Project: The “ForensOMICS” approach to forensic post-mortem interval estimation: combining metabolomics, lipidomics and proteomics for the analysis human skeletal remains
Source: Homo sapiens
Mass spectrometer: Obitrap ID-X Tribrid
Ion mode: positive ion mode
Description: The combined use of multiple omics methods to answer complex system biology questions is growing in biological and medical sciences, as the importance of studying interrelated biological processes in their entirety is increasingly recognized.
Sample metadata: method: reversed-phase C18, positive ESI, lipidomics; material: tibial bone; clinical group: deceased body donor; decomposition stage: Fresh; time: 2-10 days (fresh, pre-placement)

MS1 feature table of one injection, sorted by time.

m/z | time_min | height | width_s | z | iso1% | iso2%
527.906 | 11.63 | 3.2e6 | 65 | - | - | -
772.616 | 11.63 | 3.1e6 | 3 | 1 | 44 | -
1008.741 | 11.63 | 2.8e6 | 3 | - | - | -
1052.768 | 11.63 | 2.8e6 | 3 | 1 | 60 | 16
1140.820 | 11.63 | 2.7e6 | 6 | 1 | 41 | 16
594.446 | 11.63 | 2.7e6 | 39 | - | - | -
921.829 | 11.63 | 2.7e6 | 2 | - | - | -
920.688 | 11.63 | 2.7e6 | 3 | 1 | 59 | -
1096.794 | 11.63 | 2.5e6 | 3 | 1 | 68 | -
548.729 | 11.63 | 2.5e6 | 25 | - | - | -
578.080 | 11.63 | 2.4e6 | 24 | - | - | -
788.610 | 11.63 | 2.3e6 | 3 | 1 | 50 | -
832.637 | 11.63 | 2.3e6 | 3 | 1 | 56 | -
644.496 | 11.63 | 2.3e6 | 6 | - | - | -
905.697 | 11.63 | 2.2e6 | 3 | - | - | -
923.639 | 11.63 | 2.1e6 | 7 | 1 | 53 | -
592.421 | 11.63 | 2.1e6 | 23 | 3 | 107 | -
1184.846 | 11.63 | 2.1e6 | 6 | 1 | 69 | -
916.798 | 11.63 | 2.0e6 | 2 | 1 | 68 | -
890.781 | 11.63 | 2.0e6 | 2 | 1 | 73 | -
746.564 | 11.63 | 1.9e6 | 7 | - | - | -
469.362 | 11.63 | 1.8e6 | 2 | - | - | -
790.590 | 11.63 | 1.7e6 | 3 | - | - | -
540.448 | 11.63 | 1.7e6 | 2 | - | - | -
688.522 | 11.63 | 1.6e6 | 6 | - | - | -
615.487 | 11.63 | 1.6e6 | 3 | - | - | -
910.750 | 11.63 | 1.6e6 | 3 | - | - | -
571.461 | 11.63 | 1.6e6 | 2 | - | - | -
868.740 | 11.63 | 1.4e6 | 2 | - | - | -
636.781 | 11.63 | 1.4e6 | 9 | - | - | -
946.154 | 11.63 | 1.4e6 | 6 | - | - | -
496.422 | 11.63 | 1.3e6 | 3 | - | - | -
656.532 | 11.63 | 1.3e6 | 6 | - | - | -
640.537 | 11.63 | 1.3e6 | 3 | 1 | 39 | -
554.060 | 11.63 | 1.3e6 | 26 | - | - | -
877.666 | 11.63 | 1.2e6 | 6 | - | - | -
659.514 | 11.63 | 1.2e6 | 6 | - | - | -
753.975 | 11.63 | 1.2e6 | 9 | - | - | -
909.624 | 11.63 | 1.1e6 | 4 | - | - | -
729.593 | 11.63 | 1.1e6 | 3 | - | - | -
508.661 | 11.63 | 1.1e6 | 4 | - | - | -
665.798 | 11.63 | 1.1e6 | 5 | - | - | -
680.808 | 11.63 | 1.0e6 | 3 | - | - | -
994.753 | 11.63 | 9.4e5 | 6 | - | - | -
608.099 | 11.63 | 9.3e5 | 3 | - | - | -
601.472 | 11.63 | 9.3e5 | 5 | - | - | -
820.013 | 11.63 | 9.2e5 | 3 | - | - | -
380.338 | 11.63 | 9.1e5 | 3 | - | - | -
703.540 | 11.63 | 8.7e5 | 7 | - | - | -
568.479 | 11.63 | 7.9e5 | 11 | - | - | -
664.461 | 11.63 | 7.8e5 | 6 | - | - | -
478.976 | 11.63 | 7.1e5 | 6 | 3 | 70 | -
666.468 | 11.63 | 6.9e5 | 4 | - | - | -
732.463 | 11.63 | 6.7e5 | 6 | - | - | -
749.541 | 11.63 | 6.4e5 | 7 | - | - | -
539.720 | 11.64 | 6.5e5 | 11 | - | - | -
891.684 | 11.66 | 7.3e5 | 9 | 1 | 79 | -
552.353 | 11.68 | 1.2e6 | 23 | - | - | -
754.693 | 11.69 | 6.3e5 | 11 | - | - | -
780.709 | 11.71 | 3.1e6 | 6 | 1 | 63 | 19
920.771 | 11.71 | 1.4e6 | 7 | 1 | 85 | -
946.789 | 11.71 | 7.4e5 | 6 | - | - | -
509.700 | 11.72 | 1.2e6 | 11 | - | - | -
936.767 | 11.72 | 8.0e5 | 8 | - | - | -
785.664 | 11.72 | 6.2e5 | 6 | - | - | -
504.368 | 11.74 | 8.0e5 | 14 | - | - | -
513.388 | 11.75 | 2.6e6 | 66 | - | - | -
837.695 | 11.75 | 2.3e6 | 7 | 1 | 54 | -
700.628 | 11.75 | 2.0e6 | 16 | - | - | -
483.378 | 11.75 | 2.0e6 | 48 | - | - | -
811.680 | 11.75 | 1.6e6 | 6 | 1 | 63 | 17
728.660 | 11.75 | 1.4e6 | 12 | - | - | -
578.414 | 11.75 | 1.4e6 | 24 | 3 | 55 | -
797.499 | 11.75 | 9.2e5 | 8 | - | - | -
508.327 | 11.75 | 8.5e5 | 9 | - | - | -
930.813 | 11.75 | 7.8e5 | 8 | - | - | -
493.986 | 11.75 | 6.8e5 | 14 | - | - | -
940.797 | 11.75 | 2.6e6 | 5 | 1 | 56 | 24
533.719 | 11.75 | 2.0e6 | 16 | - | - | -
891.705 | 11.75 | 1.9e6 | 4 | 1 | 49 | -
549.063 | 11.75 | 1.2e6 | 8 | - | - | -
917.719 | 11.75 | 1.1e6 | 6 | 1 | 65 | 26
506.394 | 11.75 | 7.4e5 | 17 | - | - | -
478.976 | 11.75 | 6.7e5 | 14 | - | - | -
524.710 | 11.77 | 1.0e6 | 13 | - | - | -
729.663 | 11.79 | 7.1e5 | 12 | - | - | -
863.710 | 11.80 | 2.1e6 | 6 | 1 | 61 | 14
886.786 | 11.81 | 3.8e6 | 7 | 1 | 53 | -
884.771 | 11.81 | 3.3e6 | 8 | 1 | 77 | -
563.070 | 11.81 | 2.5e6 | 25 | - | - | -
513.890 | 11.81 | 1.8e6 | 55 | - | - | -
912.803 | 11.81 | 1.5e6 | 6 | 1 | 58 | -
563.738 | 11.81 | 1.5e6 | 11 | - | - | -
582.038 | 11.81 | 8.3e5 | 8 | - | - | -
701.632 | 11.81 | 8.1e5 | 15 | - | - | -
705.584 | 11.81 | 8.1e5 | 11 | 1 | 56 | -
889.725 | 11.82 | 6.8e5 | 6 | 1 | 76 | -
491.376 | 11.85 | 1.9e6 | 59 | 2 | 54 | -
519.044 | 11.85 | 1.6e6 | 24 | - | - | -
976.834 | 11.86 | 6.9e5 | 3 | 1 | 56 | -
548.394 | 11.89 | 2.3e6 | 25 | - | - | -
927.742 | 11.89 | 2.1e6 | 4 | 1 | 59 | 25
607.096 | 11.89 | 2.0e6 | 25 | - | - | -
505.892 | 11.89 | 1.8e6 | 25 | - | - | -
568.736 | 11.89 | 1.5e6 | 22 | - | - | -
948.802 | 11.89 | 1.4e6 | 5 | 1 | 58 | -
537.678 | 11.89 | 1.2e6 | 4 | - | - | -
666.132 | 11.89 | 9.0e5 | 13 | - | - | -
637.116 | 11.90 | 8.0e5 | 6 | - | - | -
841.669 | 11.90 | 8.5e5 | 6 | - | - | -
851.781 | 11.92 | 1.7e6 | 7 | - | - | -
949.863 | 11.92 | 1.0e6 | 4 | - | - | -
938.781 | 11.92 | 9.1e5 | 6 | - | - | -
836.770 | 11.92 | 8.0e5 | 6 | - | - | -
862.785 | 11.93 | 1.3e6 | 7 | 1 | 67 | -
920.828 | 11.94 | 3.8e6 | 5 | 1 | 60 | 26
918.813 | 11.94 | 3.3e6 | 4 | 1 | 62 | -
892.797 | 11.94 | 3.1e6 | 3 | - | - | -
894.811 | 11.94 | 1.4e6 | 4 | 1 | 51 | -
913.768 | 11.94 | 1.3e6 | 7 | - | - | -
890.781 | 11.94 | 1.3e6 | 3 | - | - | -
1038.779 | 11.94 | 9.0e5 | 7 | - | - | -
948.859 | 11.94 | 8.8e5 | 7 | - | - | -
947.847 | 11.94 | 7.3e5 | 4 | - | - | -
645.498 | 11.94 | 7.0e5 | 16 | - | - | -
627.437 | 11.95 | 9.5e5 | 10 | - | - | -
827.702 | 11.95 | 1.8e6 | 7 | 1 | 26 | -
801.064 | 11.95 | 8.3e5 | 16 | - | - | -
521.458 | 11.95 | 6.8e5 | 5 | - | - | -
827.404 | 11.95 | 6.7e5 | 3 | - | - | -
1008.741 | 11.96 | 2.8e6 | 15 | - | - | -
1140.820 | 11.96 | 2.6e6 | 12 | 1 | 66 | -
1184.846 | 11.96 | 2.1e6 | 14 | - | - | -
946.155 | 11.96 | 2.0e6 | 6 | - | - | -
822.575 | 11.96 | 1.9e6 | 13 | - | - | -
921.693 | 11.96 | 1.5e6 | 12 | - | - | -
910.125 | 11.96 | 1.3e6 | 14 | - | - | -
863.538 | 11.96 | 1.2e6 | 10 | - | - | -
932.138 | 11.96 | 1.2e6 | 10 | - | - | -
1170.858 | 11.96 | 1.2e6 | 11 | - | - | -
839.858 | 11.96 | 9.9e5 | 4 | - | - | -
989.679 | 11.96 | 9.0e5 | 15 | - | - | -
859.105 | 11.97 | 1.1e6 | 9 | - | - | -
549.489 | 11.97 | 6.5e5 | 8 | - | - | -
919.699 | 11.98 | 1.4e6 | 4 | - | - | -
888.800 | 11.98 | 1.3e6 | 5 | 1 | 68 | -
789.614 | 11.98 | 9.3e5 | 12 | - | - | -
867.684 | 11.98 | 8.4e5 | 6 | - | - | -
547.474 | 11.98 | 8.1e5 | 7 | - | - | -
868.687 | 11.98 | 7.7e5 | 4 | - | - | -
576.508 | 11.98 | 7.4e5 | 4 | - | - | -
954.152 | 11.98 | 7.2e5 | 5 | - | - | -
932.640 | 11.98 | 6.3e5 | 13 | - | - | -
920.690 | 11.99 | 2.8e6 | 12 | - | - | -
1052.768 | 11.99 | 2.7e6 | 14 | 1 | 62 | -
731.460 | 11.99 | 1.9e6 | 15 | 1 | 41 | -
1097.798 | 11.99 | 1.6e6 | 7 | - | - | -
687.936 | 11.99 | 1.2e6 | 8 | - | - | -
968.167 | 11.99 | 1.1e6 | 10 | - | - | -
946.656 | 11.99 | 1.1e6 | 4 | - | - | -
666.468 | 11.99 | 8.4e5 | 3 | - | - | -
886.053 | 11.99 | 7.8e5 | 6 | - | - | -
1142.827 | 11.99 | 6.9e5 | 9 | - | - | -
908.067 | 11.99 | 6.5e5 | 4 | - | - | -
798.502 | 11.99 | 6.4e5 | 10 | - | - | -
966.723 | 11.99 | 6.3e5 | 7 | - | - | -
923.639 | 12.01 | 2.2e6 | 10 | 2 | 103 | -
575.505 | 12.01 | 7.0e5 | 9 | - | - | -
775.486 | 12.02 | 1.5e6 | 13 | - | - | -
749.541 | 12.02 | 7.6e5 | 23 | - | - | -
665.421 | 12.03 | 1.9e6 | 12 | 2 | 68 | -
690.998 | 12.03 | 1.3e6 | 4 | - | - | -
569.070 | 12.03 | 6.8e5 | 5 | - | - | -
754.476 | 12.03 | 6.3e5 | 12 | - | - | -
1037.776 | 12.03 | 2.7e6 | 13 | - | - | -
1009.745 | 12.03 | 1.8e6 | 13 | - | - | -
945.652 | 12.03 | 1.7e6 | 14 | - | - | -
924.642 | 12.03 | 1.4e6 | 11 | - | - | -
1185.850 | 12.03 | 1.4e6 | 12 | - | - | -
945.713 | 12.03 | 1.0e6 | 7 | 1 | 80 | -
1126.831 | 12.03 | 9.8e5 | 14 | - | - | -
994.752 | 12.03 | 8.5e5 | 15 | - | - | -
950.726 | 12.03 | 8.3e5 | 12 | - | - | -
953.649 | 12.03 | 7.1e5 | 11 | - | - | -
745.588 | 12.03 | 6.9e5 | 6 | - | - | -
832.637 | 12.04 | 2.2e6 | 14 | - | - | -
659.514 | 12.04 | 1.1e6 | 9 | - | - | -
841.525 | 12.04 | 1.1e6 | 10 | 2 | 112 | -
1082.805 | 12.04 | 8.3e5 | 8 | - | - | -
885.550 | 12.04 | 7.9e5 | 11 | - | - | -
771.555 | 12.04 | 7.5e5 | 15 | - | - | -
844.087 | 12.05 | 2.8e6 | 13 | 2 | 57 | -
902.128 | 12.05 | 2.6e6 | 13 | 2 | 58 | -
753.473 | 12.05 | 2.6e6 | 6 | 2 | 47 | -
880.615 | 12.05 | 2.1e6 | 6 | - | - | -
797.499 | 12.05 | 1.7e6 | 13 | 2 | 85 | -
731.962 | 12.05 | 1.6e6 | 4 | - | - | -
909.624 | 12.05 | 1.3e6 | 10 | - | - | -
967.665 | 12.05 | 1.2e6 | 10 | 1 | 61 | -
894.703 | 12.05 | 1.0e6 | 5 | - | - | -
866.601 | 12.05 | 1.0e6 | 15 | - | - | -
757.037 | 12.05 | 9.6e5 | 15 | - | - | -
990.180 | 12.05 | 9.4e5 | 10 | 2 | 62 | -
616.961 | 12.05 | 9.2e5 | 6 | - | - | -
881.118 | 12.05 | 9.2e5 | 12 | - | - | -
864.039 | 12.05 | 9.1e5 | 6 | 2 | 56 | -
688.437 | 12.05 | 7.5e5 | 8 | - | - | -
1098.800 | 12.05 | 7.3e5 | 12 | - | - | -
858.603 | 12.06 | 2.5e6 | 13 | - | - | -
793.065 | 12.06 | 1.7e6 | 4 | - | - | -
887.610 | 12.06 | 1.6e6 | 5 | 2 | 117 | -
775.988 | 12.06 | 1.5e6 | 6 | - | - | -
819.512 | 12.06 | 1.2e6 | 10 | 2 | 101 | -
837.092 | 12.06 | 1.2e6 | 6 | - | - | -
893.699 | 12.06 | 1.1e6 | 12 | - | - | -
940.831 | 12.06 | 1.0e6 | 6 | 1 | 54 | -
896.770 | 12.09 | 1.3e6 | 5 | - | - | -
582.038 | 12.09 | 8.9e5 | 18 | - | - | -
815.580 | 12.09 | 6.8e5 | 3 | - | - | -
905.749 | 12.11 | 1.9e6 | 9 | - | - | -
948.803 | 12.11 | 1.1e6 | 6 | 1 | 74 | -
919.715 | 12.11 | 9.2e5 | 7 | - | - | -
932.829 | 12.11 | 8.9e5 | 10 | 1 | 55 | -
519.712 | 12.11 | 7.7e5 | 20 | - | - | -
695.148 | 12.13 | 6.3e5 | 15 | - | - | -
958.844 | 12.15 | 9.0e5 | 12 | - | - | -
493.651 | 12.16 | 9.8e5 | 4 | - | - | -
536.404 | 12.17 | 8.4e5 | 17 | - | - | -
563.070 | 12.18 | 2.3e6 | 20 | - | - | -
592.755 | 12.18 | 1.8e6 | 18 | - | - | -
607.096 | 12.18 | 1.7e6 | 18 | 1 | 30 | -
636.781 | 12.18 | 1.4e6 | 20 | - | - | -
627.103 | 12.18 | 1.2e6 | 8 | - | - | -
680.808 | 12.18 | 7.9e5 | 11 | - | - | -
783.728 | 12.18 | 7.2e5 | 6 | - | - | -
478.976 | 12.18 | 6.6e5 | 15 | - | - | -
839.710 | 12.19 | 3.9e6 | 7 | 1 | 62 | 19
813.695 | 12.19 | 1.8e6 | 5 | 1 | 51 | -
519.044 | 12.19 | 1.5e6 | 14 | - | - | -
583.411 | 12.19 | 1.2e6 | 7 | - | - | -
523.002 | 12.19 | 1.2e6 | 5 | 3 | 70 | -
491.877 | 12.19 | 1.0e6 | 18 | - | - | -
538.012 | 12.19 | 7.9e5 | 13 | - | - | -
651.791 | 12.19 | 6.4e5 | 15 | - | - | -
782.724 | 12.20 | 1.2e6 | 7 | - | - | -
593.089 | 12.21 | 1.0e6 | 16 | - | - | -
891.742 | 12.23 | 2.7e6 | 7 | - | - | -
563.738 | 12.23 | 1.2e6 | 19 | - | - | -
978.849 | 12.23 | 1.1e6 | 6 | 1 | 69 | 36
651.122 | 12.24 | 1.2e6 | 5 | - | - | -
534.388 | 12.24 | 1.0e6 | 11 | - | - | -
881.700 | 12.24 | 7.8e5 | 7 | 1 | 61 | -
598.420 | 12.24 | 7.2e5 | 14 | - | - | -
666.468 | 12.24 | 6.9e5 | 8 | - | - | -
893.748 | 12.24 | 6.4e5 | 6 | - | - | -
469.362 | 12.25 | 1.0e6 | 10 | - | - | -
950.817 | 12.27 | 3.5e6 | 8 | 1 | 74 | -
578.079 | 12.27 | 2.0e6 | 10 | - | - | -
892.745 | 12.27 | 2.0e6 | 7 | - | - | -
660.987 | 12.27 | 1.8e6 | 17 | - | - | -
483.378 | 12.27 | 1.6e6 | 19 | - | - | -
553.726 | 12.27 | 1.5e6 | 16 | - | - | -
524.376 | 12.27 | 1.4e6 | 12 | 3 | 66 | -
636.447 | 12.27 | 1.3e6 | 9 | - | - | -
568.736 | 12.27 | 1.2e6 | 15 | - | - | -
519.378 | 12.27 | 1.2e6 | 20 | - | - | -
504.369 | 12.27 | 8.3e5 | 15 | 3 | 75 | -
596.379 | 12.27 | 7.5e5 | 8 | 3 | 78 | -
641.778 | 12.27 | 7.3e5 | 7 | - | - | -
627.772 | 12.27 | 7.0e5 | 10 | - | - | -
461.365 | 12.27 | 6.5e5 | 9 | 2 | 49 | -
533.719 | 12.28 | 2.2e6 | 15 | - | - | -
563.404 | 12.28 | 2.0e6 | 17 | - | - | -
621.771 | 12.28 | 1.6e6 | 12 | - | - | -
581.704 | 12.28 | 9.3e5 | 17 | - | - | -
509.700 | 12.28 | 8.2e5 | 18 | - | - | -
528.407 | 12.29 | 1.2e6 | 10 | - | - | -
929.757 | 12.30 | 3.1e6 | 6 | 1 | 64 | 20
912.801 | 12.30 | 1.2e6 | 8 | 1 | 92 | -
940.833 | 12.30 | 6.5e5 | 5 | 1 | 70 | -
904.745 | 12.31 | 2.0e6 | 5 | - | - | -
666.133 | 12.31 | 9.2e5 | 23 | - | - | -
903.741 | 12.34 | 3.9e6 | 5 | - | - | -
572.433 | 12.34 | 2.1e6 | 18 | - | - | -
513.890 | 12.34 | 1.5e6 | 17 | - | - | -
483.880 | 12.34 | 9.9e5 | 9 | 2 | 32 | -
637.116 | 12.34 | 8.3e5 | 17 | - | - | -
705.515 | 12.34 | 7.3e5 | 3 | - | - | -
627.438 | 12.35 | 7.4e5 | 18 | - | - | -
535.903 | 12.36 | 2.3e6 | 18 | - | - | -
869.700 | 12.36 | 9.3e5 | 5 | - | - | -
895.713 | 12.36 | 6.7e5 | 5 | - | - | -
891.819 | 12.37 | 1.0e6 | 6 | - | - | -
510.034 | 12.37 | 7.5e5 | 10 | - | - | -
493.986 | 12.37 | 6.4e5 | 14 | - | - | -
901.626 | 12.38 | 2.5e6 | 14 | 2 | 111 | -
1081.802 | 12.38 | 2.5e6 | 6 | 1 | 34 | -
964.715 | 12.38 | 2.4e6 | 17 | - | - | -
817.645 | 12.38 | 1.7e6 | 7 | - | - | -
640.537 | 12.38 | 1.4e6 | 5 | - | - | -
859.105 | 12.38 | 1.3e6 | 3 | - | - | -
968.167 | 12.38 | 1.1e6 | 5 | - | - | -
910.126 | 12.38 | 1.0e6 | 15 | - | - | -
779.049 | 12.38 | 9.6e5 | 9 | - | - | -
776.574 | 12.38 | 7.8e5 | 5 | - | - | -
732.548 | 12.38 | 7.8e5 | 12 | - | - | -
863.537 | 12.38 | 7.3e5 | 4 | 2 | 107 | -
1186.854 | 12.38 | 7.3e5 | 4 | - | - | -
815.581 | 12.38 | 6.3e5 | 3 | - | - | -
793.567 | 12.38 | 6.2e5 | 6 | - | - | -
775.988 | 12.39 | 1.4e6 | 3 | - | - | -
608.386 | 12.39 | 6.7e5 | 8 | - | - | -
866.600 | 12.40 | 8.7e5 | 5 | - | - | -
584.438 | 12.40 | 6.7e5 | 15 | - | - | -
549.489 | 12.41 | 1.7e6 | 4 | 1 | 36 | -
921.709 | 12.41 | 9.9e5 | 3 | - | - | -
890.816 | 12.42 | 1.6e6 | 6 | - | - | -
575.505 | 12.42 | 1.6e6 | 9 | 1 | 39 | -
953.647 | 12.42 | 9.8e5 | 11 | 2 | 76 | -
612.762 | 12.42 | 9.7e5 | 13 | - | - | -
713.011 | 12.44 | 9.8e5 | 55 | - | - | -
855.793 | 12.45 | 1.0e6 | 3 | - | - | -
841.831 | 12.45 | 8.8e5 | 6 | - | - | -
1125.829 | 12.46 | 2.9e6 | 4 | - | - | -
1096.794 | 12.46 | 2.5e6 | 7 | - | - | -
866.100 | 12.46 | 2.5e6 | 4 | - | - | -
923.638 | 12.46 | 2.3e6 | 9 | 1 | 58 | -
1184.846 | 12.46 | 2.3e6 | 14 | 1 | 67 | -
844.588 | 12.46 | 2.0e6 | 10 | - | - | -
945.654 | 12.46 | 1.9e6 | 9 | 2 | 110 | -
709.949 | 12.46 | 1.8e6 | 11 | - | - | -
887.610 | 12.46 | 1.7e6 | 10 | 1 | 68 | -
965.717 | 12.46 | 1.6e6 | 7 | - | - | -
1053.771 | 12.46 | 1.5e6 | 16 | - | - | -
989.679 | 12.46 | 1.3e6 | 7 | 2 | 60 | -
798.002 | 12.46 | 1.2e6 | 6 | - | - | -
931.638 | 12.46 | 1.2e6 | 11 | 2 | 113 | -
1038.781 | 12.46 | 1.2e6 | 5 | - | - | -
947.728 | 12.46 | 1.2e6 | 9 | - | - | -
496.422 | 12.46 | 1.1e6 | 9 | - | - | -
859.106 | 12.46 | 1.1e6 | 6 | - | - | -
1082.807 | 12.46 | 1.0e6 | 3 | - | - | -
776.488 | 12.46 | 9.2e5 | 4 | - | - | -
968.670 | 12.46 | 8.0e5 | 8 | - | - | -
596.511 | 12.46 | 7.9e5 | 15 | - | - | -
823.078 | 12.46 | 6.7e5 | 8 | - | - | -
601.520 | 12.47 | 1.6e6 | 5 | - | - | -
577.520 | 12.47 | 1.2e6 | 9 | 1 | 60 | -
732.464 | 12.47 | 7.4e5 | 12 | - | - | -
363.311 | 12.47 | 7.0e5 | 12 | - | - | -
868.518 | 12.48 | 1.4e6 | 4 | - | - | -
883.153 | 12.48 | 1.3e6 | 4 | - | - | -
908.484 | 12.48 | 1.1e6 | 3 | - | - | -
893.216 | 12.48 | 1.0e6 | 3 | - | - | -
603.535 | 12.48 | 7.6e5 | 9 | - | - | -
797.499 | 12.49 | 1.6e6 | 7 | - | - | -
1126.832 | 12.49 | 1.3e6 | 11 | - | - | -
915.816 | 12.49 | 1.1e6 | 7 | - | - | -
452.360 | 12.49 | 7.3e5 | 6 | - | - | -
819.514 | 12.51 | 1.5e6 | 6 | - | - | -
863.537 | 12.51 | 1.0e6 | 5 | - | - | -
513.420 | 12.51 | 8.2e5 | 8 | - | - | -
951.815 | 12.51 | 6.5e5 | 7 | - | - | -
672.526 | 12.51 | 6.2e5 | 8 | - | - | -
942.849 | 12.52 | 1.1e6 | 9 | 1 | 81 | -
552.354 | 12.53 | 7.9e5 | 5 | - | - | -
895.715 | 12.56 | 9.2e5 | 8 | - | - | -
637.116 | 12.56 | 8.6e5 | 13 | - | - | -
845.090 | 12.56 | 7.6e5 | 4 | - | - | -
504.369 | 12.56 | 7.3e5 | 3 | - | - | -
567.028 | 12.58 | 9.3e5 | 2 | - | - | -
641.779 | 12.58 | 8.3e5 | 7 | - | - | -
873.774 | 12.59 | 1.2e6 | 4 | - | - | -
811.759 | 12.59 | 9.5e5 | 9 | - | - | -
683.502 | 12.59 | 7.5e5 | 5 | - | - | -
680.808 | 12.63 | 7.5e5 | 16 | - | - | -
954.847 | 12.64 | 3.8e6 | 5 | 1 | 58 | 23
952.834 | 12.64 | 3.8e6 | 6 | - | - | -
931.773 | 12.64 | 1.6e6 | 8 | 1 | 62 | -
568.736 | 12.64 | 1.2e6 | 21 | - | - | -
549.063 | 12.64 | 1.1e6 | 19 | - | - | -
980.864 | 12.64 | 9.2e5 | 6 | 1 | 70 | -
919.846 | 12.64 | 8.3e5 | 7 | - | - | -
883.716 | 12.64 | 6.3e5 | 8 | - | - | -
860.771 | 12.66 | 1.5e6 | 4 | - | - | -
651.791 | 12.67 | 7.5e5 | 15 | - | - | -
535.401 | 12.67 | 3.8e6 | 19 | - | - | -
841.726 | 12.67 | 2.8e6 | 7 | 1 | 65 | 17
953.837 | 12.67 | 2.8e6 | 6 | - | - | -
810.756 | 12.67 | 1.5e6 | 10 | - | - | -
528.407 | 12.67 | 1.1e6 | 18 | - | - | -
646.971 | 12.67 | 8.9e5 | 21 | - | - | -
866.601 | 12.67 | 8.9e5 | 18 | - | - | -
789.614 | 12.67 | 7.7e5 | 12 | - | - | -
621.896 | 12.67 | 7.4e5 | 8 | 2 | 73 | -
644.411 | 12.67 | 7.1e5 | 6 | - | - | -
596.379 | 12.67 | 7.0e5 | 21 | - | - | -
1168.852 | 12.68 | 3.3e6 | 2 | - | - | -
823.759 | 12.68 | 3.2e6 | 4 | 1 | 38 | -
491.877 | 12.68 | 1.3e6 | 14 | - | - | -
